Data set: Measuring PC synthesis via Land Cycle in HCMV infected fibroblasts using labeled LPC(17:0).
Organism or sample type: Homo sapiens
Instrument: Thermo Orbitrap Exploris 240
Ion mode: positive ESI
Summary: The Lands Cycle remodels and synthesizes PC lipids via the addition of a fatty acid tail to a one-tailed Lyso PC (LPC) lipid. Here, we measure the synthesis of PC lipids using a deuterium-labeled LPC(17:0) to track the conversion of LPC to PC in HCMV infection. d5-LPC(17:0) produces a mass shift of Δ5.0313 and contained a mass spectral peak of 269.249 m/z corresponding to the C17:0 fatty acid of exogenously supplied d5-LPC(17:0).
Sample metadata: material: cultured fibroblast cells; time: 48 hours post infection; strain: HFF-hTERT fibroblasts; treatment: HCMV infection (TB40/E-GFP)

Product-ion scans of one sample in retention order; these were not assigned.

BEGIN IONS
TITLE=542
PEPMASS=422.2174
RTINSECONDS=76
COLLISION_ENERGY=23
77.9389 82
88.9780 100
228.9583 83
419.2547 76
END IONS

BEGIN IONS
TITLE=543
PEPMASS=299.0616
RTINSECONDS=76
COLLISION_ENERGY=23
124.9879 58
225.1273 100
228.9670 62
273.0818 47
275.7814 50
279.0069 47
END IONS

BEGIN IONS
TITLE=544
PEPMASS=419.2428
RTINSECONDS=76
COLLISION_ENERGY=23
51.9895 73
88.9782 66
95.0165 58
129.0947 90
166.2048 82
284.3029 100
END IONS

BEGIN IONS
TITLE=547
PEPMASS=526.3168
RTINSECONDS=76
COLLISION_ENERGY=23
160.2016 94
172.9512 89
221.9915 91
223.7443 93
228.8401 100
232.7865 88
296.8560 81
376.1960 100
387.0670 96
393.1774 93
END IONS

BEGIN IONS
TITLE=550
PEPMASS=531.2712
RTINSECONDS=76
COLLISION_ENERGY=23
67.9077 14
69.0029 18
117.0736 18
156.0150 15
202.0777 100
267.8719 16
531.2708 88
END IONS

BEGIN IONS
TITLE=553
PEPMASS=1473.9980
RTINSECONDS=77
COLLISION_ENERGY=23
168.8820 21
194.9100 21
202.0780 100
385.8827 19
451.9417 20
595.7585 20
636.9815 18
703.3591 18
766.5139 19
796.9620 20
909.4728 24
1182.9521 20
END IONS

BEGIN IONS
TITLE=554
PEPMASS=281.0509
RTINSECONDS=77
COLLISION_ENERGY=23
83.0827 23
88.9784 25
103.1072 24
114.9792 20
130.1258 20
143.8527 20
154.1407 20
202.0779 100
228.9592 41
228.9719 32
281.0515 42
END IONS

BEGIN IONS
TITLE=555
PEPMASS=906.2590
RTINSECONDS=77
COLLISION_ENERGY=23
134.9599 26
202.0783 100
228.9657 27
278.8802 21
355.0713 30
429.0899 28
497.5234 24
502.6604 26
681.1399 25
837.0736 22
END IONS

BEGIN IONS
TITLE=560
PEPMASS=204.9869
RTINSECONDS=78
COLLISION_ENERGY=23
88.9784 15
116.8629 11
155.1181 13
173.8935 12
202.0782 63
204.9873 100
END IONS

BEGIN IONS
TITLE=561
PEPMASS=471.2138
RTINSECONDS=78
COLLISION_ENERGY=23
51.0565 11
55.9689 13
56.0216 12
81.9144 12
87.9696 11
104.8694 12
109.8932 13
138.9470 11
159.8731 13
162.1981 12
202.0779 73
441.1605 14
471.2149 100
END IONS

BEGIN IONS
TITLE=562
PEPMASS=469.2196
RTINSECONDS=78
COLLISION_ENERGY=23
174.9566 16
202.0780 100
210.8237 17
213.8354 15
301.0724 19
416.3888 16
418.4985 15
469.2209 47
END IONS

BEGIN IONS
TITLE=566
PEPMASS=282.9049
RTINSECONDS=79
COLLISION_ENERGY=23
55.0153 13
72.9039 13
202.0777 100
203.0838 13
228.9581 29
228.9728 29
234.2412 13
257.8843 13
275.3236 14
END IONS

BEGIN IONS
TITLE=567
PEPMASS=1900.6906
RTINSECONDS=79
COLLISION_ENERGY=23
172.3260 18
172.3356 16
176.6852 15
202.0778 100
208.3336 22
230.9217 15
239.3636 19
266.1351 19
354.2581 19
363.7729 20
560.2143 19
737.8262 18
1242.3492 19
END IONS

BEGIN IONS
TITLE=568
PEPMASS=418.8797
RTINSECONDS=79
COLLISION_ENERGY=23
60.9248 17
89.8692 13
187.0991 15
202.0779 100
209.0473 17
256.8060 17
319.7852 16
367.4512 18
END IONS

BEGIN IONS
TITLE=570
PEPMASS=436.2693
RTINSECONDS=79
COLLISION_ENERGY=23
88.9782 47
158.9235 60
175.8506 56
202.0894 100
228.9704 72
372.7942 51
END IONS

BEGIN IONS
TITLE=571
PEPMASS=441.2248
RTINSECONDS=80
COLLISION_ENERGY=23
57.5501 3
58.7422 4
59.2584 3
151.7011 3
181.5181 3
441.2245 100
END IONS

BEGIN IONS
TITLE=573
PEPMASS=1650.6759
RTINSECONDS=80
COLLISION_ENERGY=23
197.1935 38
228.9606 100
334.5392 30
387.6248 30
390.8419 30
417.2565 35
445.7077 32
626.7386 31
695.3195 35
745.0014 33
1087.3842 39
END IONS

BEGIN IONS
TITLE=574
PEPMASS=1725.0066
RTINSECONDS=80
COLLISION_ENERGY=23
201.8461 84
223.6922 84
224.4032 72
235.0092 70
250.6443 87
569.8851 75
602.5491 93
629.6011 75
632.5175 81
810.8231 80
1109.3594 78
1417.3455 100
END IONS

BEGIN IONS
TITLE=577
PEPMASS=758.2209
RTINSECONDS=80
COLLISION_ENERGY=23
84.8737 6
149.0451 16
202.0892 11
221.0837 29
225.0430 12
239.0949 20
281.0504 57
299.0614 100
334.9537 6
341.0181 21
355.0695 51
359.0280 40
415.0365 49
429.0883 77
430.3702 6
503.1062 64
636.0599 9
679.2289 7
758.2175 8
END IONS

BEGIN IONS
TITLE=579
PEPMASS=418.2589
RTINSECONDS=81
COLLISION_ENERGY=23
72.0894 88
81.8912 83
93.9648 75
161.8859 100
332.2627 81
END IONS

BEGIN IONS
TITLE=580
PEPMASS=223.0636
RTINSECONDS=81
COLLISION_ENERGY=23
51.8375 14
65.1061 16
77.2881 12
82.7643 15
155.6062 18
183.4867 14
223.0635 100
END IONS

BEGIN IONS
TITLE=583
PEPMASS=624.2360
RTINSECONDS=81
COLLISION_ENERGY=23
69.8832 70
148.1125 100
192.0652 81
215.2264 88
239.0939 93
END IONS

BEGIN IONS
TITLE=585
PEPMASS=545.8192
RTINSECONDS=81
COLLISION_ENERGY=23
59.0875 82
78.9237 76
269.2194 80
284.0944 100
451.5138 92
END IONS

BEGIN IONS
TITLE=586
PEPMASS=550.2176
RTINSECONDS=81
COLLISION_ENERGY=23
152.1852 76
332.8962 80
352.4323 83
462.3765 100
536.9659 74
END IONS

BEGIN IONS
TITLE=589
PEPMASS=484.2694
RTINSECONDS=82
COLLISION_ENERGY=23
53.0440 30
55.0749 35
67.0973 31
142.9848 28
175.9626 31
184.1403 33
217.0859 40
484.2755 100
END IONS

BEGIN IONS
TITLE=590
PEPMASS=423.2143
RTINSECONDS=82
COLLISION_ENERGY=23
54.9357 6
56.0448 5
82.0368 5
106.8984 5
180.2123 5
193.7831 5
202.0515 5
203.0709 6
375.2336 5
423.2141 100
END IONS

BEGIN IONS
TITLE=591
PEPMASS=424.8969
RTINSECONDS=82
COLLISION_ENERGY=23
64.0492 25
77.1101 23
87.8746 25
93.9480 23
188.1793 24
197.2312 23
228.9707 100
233.7980 22
257.7849 22
END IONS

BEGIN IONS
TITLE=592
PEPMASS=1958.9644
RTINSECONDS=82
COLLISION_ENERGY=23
158.8471 68
202.0891 100
331.0453 76
339.3010 72
476.4454 66
1233.7906 80
1730.8182 74
END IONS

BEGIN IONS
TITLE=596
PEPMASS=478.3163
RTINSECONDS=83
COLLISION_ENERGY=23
59.9063 96
79.0611 77
85.1149 89
88.9590 100
377.1615 81
398.2135 92
END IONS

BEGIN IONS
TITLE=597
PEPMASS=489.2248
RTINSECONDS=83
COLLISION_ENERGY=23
65.0236 4
86.9400 4
89.9829 4
196.9887 5
228.9674 8
393.8518 5
489.2245 100
END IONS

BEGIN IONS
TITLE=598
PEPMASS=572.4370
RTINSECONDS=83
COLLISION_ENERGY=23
87.4277 83
108.1134 88
162.2643 93
272.4567 89
404.9765 94
456.2742 100
END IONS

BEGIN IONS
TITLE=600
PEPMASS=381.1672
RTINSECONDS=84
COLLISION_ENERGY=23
202.0894 9
287.1316 4
299.7541 4
338.9026 5
381.1669 100
END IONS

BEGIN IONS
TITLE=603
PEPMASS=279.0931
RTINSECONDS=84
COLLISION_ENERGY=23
80.9477 6
104.8765 6
148.1278 5
160.9589 5
164.8678 6
193.2370 6
202.0893 10
209.1312 5
228.9645 6
279.0933 100
END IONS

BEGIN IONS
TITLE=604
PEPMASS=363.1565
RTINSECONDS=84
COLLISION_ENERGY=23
62.9871 18
67.9923 21
70.0493 21
80.9276 19
83.9492 21
109.1385 18
112.9769 17
123.9451 20
148.8149 20
166.9133 18
203.0855 86
248.2817 18
355.7003 18
363.1566 100
END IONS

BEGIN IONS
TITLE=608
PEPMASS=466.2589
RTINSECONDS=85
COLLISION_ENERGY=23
157.0986 92
207.8697 80
228.9680 100
234.2083 88
345.2396 91
384.8486 91
END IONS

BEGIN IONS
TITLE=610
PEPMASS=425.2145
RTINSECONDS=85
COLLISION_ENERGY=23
173.8360 19
202.0894 27
226.7759 17
308.7624 22
337.2426 17
355.2562 18
420.7639 14
425.2155 100
END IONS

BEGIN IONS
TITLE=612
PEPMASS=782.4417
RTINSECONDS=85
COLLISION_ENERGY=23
82.9450 6
139.9510 2
196.8655 6
198.8627 9
228.9647 5
254.8235 14
256.8207 25
258.8183 6
312.7827 5
314.7794 24
316.7773 9
370.7420 7
372.7379 31
374.7346 26
376.7328 5
428.6996 15
430.6963 80
432.6933 100
434.6904 32
466.1744 2
486.6589 3
488.6555 43
490.6517 83
544.6190 3
546.6130 26
548.6102 79
550.6075 47
604.5721 6
606.5685 29
608.5656 28
664.5274 9
666.5248 8
724.4849 2
END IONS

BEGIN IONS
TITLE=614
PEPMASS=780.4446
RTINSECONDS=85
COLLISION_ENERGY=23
82.8910 2
82.9449 4
84.8694 2
93.8796 2
109.0159 2
196.8656 8
198.8629 5
199.9272 2
228.9575 2
228.9708 3
254.8236 19
256.8206 19
258.8182 4
312.7830 10
314.7792 13
316.7774 5
357.8815 2
370.7406 15
372.7380 33
374.7354 10
428.6994 36
430.6965 100
432.6937 47
486.6603 12
488.6554 66
490.6522 41
544.6154 6
546.6135 51
548.6109 52
550.1405 2
602.5729 2
604.5725 16
606.5689 24
662.5311 3
664.5267 9
END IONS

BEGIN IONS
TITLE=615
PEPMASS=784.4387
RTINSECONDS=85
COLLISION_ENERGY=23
82.9450 8
196.8656 8
198.8627 10
200.8596 5
202.0893 4
228.9626 5
254.8246 12
256.8206 30
258.8179 21
260.8152 3
312.7824 6
314.7794 17
316.7756 19
318.7733 6
370.7411 3
372.7379 18
374.7351 38
376.7321 16
428.6995 5
430.6965 59
432.6933 100
434.6905 75
436.6879 10
488.6556 25
490.6523 72
545.7027 3
546.6137 9
548.6101 52
550.6079 87
552.6054 29
606.5693 18
608.5659 36
610.5637 22
666.5255 9
668.5236 8
782.4437 4
END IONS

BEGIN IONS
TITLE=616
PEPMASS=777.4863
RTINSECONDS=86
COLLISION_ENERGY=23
143.0984 26
179.8182 24
254.8244 31
297.7545 22
312.9059 23
370.7422 45
372.7393 42
388.6917 27
415.0704 27
428.7010 97
430.6967 100
435.7486 27
457.7110 22
462.1889 30
486.6578 27
488.6559 67
541.2993 28
544.6152 35
546.6138 95
698.8096 27
END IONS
